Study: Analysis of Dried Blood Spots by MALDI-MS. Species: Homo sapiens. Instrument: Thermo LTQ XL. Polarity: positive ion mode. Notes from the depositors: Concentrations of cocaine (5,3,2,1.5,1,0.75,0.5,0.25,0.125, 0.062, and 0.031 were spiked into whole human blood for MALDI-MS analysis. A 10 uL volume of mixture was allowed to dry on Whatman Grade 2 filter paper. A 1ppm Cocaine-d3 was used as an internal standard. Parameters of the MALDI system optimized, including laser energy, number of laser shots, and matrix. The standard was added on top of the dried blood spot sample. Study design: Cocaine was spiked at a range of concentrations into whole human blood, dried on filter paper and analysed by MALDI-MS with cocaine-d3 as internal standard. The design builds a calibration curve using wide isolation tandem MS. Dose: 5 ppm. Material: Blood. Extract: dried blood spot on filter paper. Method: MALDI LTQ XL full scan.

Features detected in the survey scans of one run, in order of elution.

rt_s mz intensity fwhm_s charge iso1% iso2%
25 167.0 4.7e4 2 - - -
25 167.3 4.6e4 3 - - -
25 170.5 4.5e4 2 - - -
25 182.8 4.4e4 2 - - -
25 160.6 4.4e4 4 - - -
25 428.1 4.3e4 2 - - -
25 396.2 4.1e4 2 - - -
25 170.1 3.9e4 2 - - -
25 465.1 3.6e4 2 - - -
25 482.6 2.0e4 2 - - -
25 155.2 2.0e4 2 - - -
25 154.2 1.9e4 2 - - -
25 132.3 1.7e4 2 - - -
25 482.0 1.6e4 4 - - -
25 160.3 8.4e3 3 - - -
25 116.3 4.8e3 2 - - -
25 356.9 4.3e3 2 - - -
25 451.6 4.3e3 5 - - -
25 135.5 3.1e3 3 - - -
26 208.0 4.9e4 3 - - -
26 132.6 1.5e4 3 - - -
26 154.8 1.5e4 2 - - -
26 148.2 9.5e3 2 - - -
26 133.5 6.8e3 3 - - -
26 397.7 4.6e3 2 - - -
26 436.6 2.9e3 4 - - -
26 495.5 2.6e3 3 - - -
26 370.9 2.5e3 3 - - -
26 162.4 5.8e4 2 - - -
26 436.2 5.8e4 2 - - -
26 234.0 5.7e4 2 - - -
26 233.1 5.5e4 2 - - -
26 234.5 5.5e4 2 - - -
26 448.2 5.4e4 1 - - -
26 194.1 5.4e4 2 - - -
26 193.5 5.4e4 2 - - -
26 447.2 5.4e4 1 - - -
26 453.2 5.3e4 2 - - -
26 384.4 5.3e4 2 - - -
26 207.0 5.3e4 3 - - -
26 440.2 5.3e4 2 - - -
26 457.2 5.2e4 2 - - -
26 463.1 5.1e4 3 - - -
26 406.3 5.1e4 3 - - -
26 163.5 5.1e4 2 - - -
26 446.2 5.0e4 2 - - -
26 418.2 5.0e4 1 - - -
26 452.2 5.0e4 2 - - -
26 443.2 5.0e4 3 - - -
26 164.3 4.9e4 3 - - -
26 450.2 4.9e4 2 - - -
26 408.3 4.8e4 2 - - -
26 164.0 4.7e4 4 - - -
26 462.2 4.7e4 2 - - -
26 430.3 4.6e4 2 - - -
26 483.1 4.6e4 1 - - -
26 455.2 4.6e4 1 - - -
26 465.2 4.6e4 1 - - -
26 460.2 4.6e4 3 - - -
26 434.2 4.4e4 2 - - -
26 168.0 4.4e4 2 - - -
26 475.1 4.3e4 2 - - -
26 485.1 4.3e4 2 - - -
26 474.2 4.2e4 2 - - -
26 442.2 4.0e4 1 - - -
26 473.1 4.0e4 2 - - -
26 477.1 3.9e4 2 - - -
26 464.2 3.9e4 2 - - -
26 345.0 3.9e4 1 - - -
26 147.3 3.8e4 2 - - -
26 487.1 3.8e4 3 - - -
26 498.1 3.8e4 1 - - -
26 454.2 3.6e4 3 - - -
26 153.2 3.6e4 3 - - -
26 472.2 3.5e4 2 - - -
27 169.1 6.1e3 1 - - -
28 328.1 7.8e3 2 - - -
28 99.2 2.3e3 5 - - -
28 120.2 1.8e4 3 - - -
28 112.2 1.6e4 5 - - -
28 130.1 1.5e4 7 - - -
28 481.2 9.9e3 3 - - -
28 378.1 9.5e3 1 - - -
28 444.0 7.3e3 4 - - -
28 446.4 3.8e3 4 - - -
28 378.6 3.4e3 1 - - -
28 443.6 2.5e3 4 - - -
28 154.2 2.4e4 1 - - -
28 493.0 6.8e3 3 - - -
28 114.2 6.1e3 3 - - -
28 429.9 5.3e3 4 - - -
28 123.2 5.1e3 4 - - -
28 390.7 3.8e3 5 - - -
28 489.8 2.9e3 5 - - -
28 98.2 2.4e3 7 - - -
28 116.2 2.1e3 3 - - -
28 486.7 1.5e3 3 - - -
28 93.2 1.0e3 5 - - -
28 88.3 8.1e2 3 - - -
29 423.3 5.8e4 2 - - -
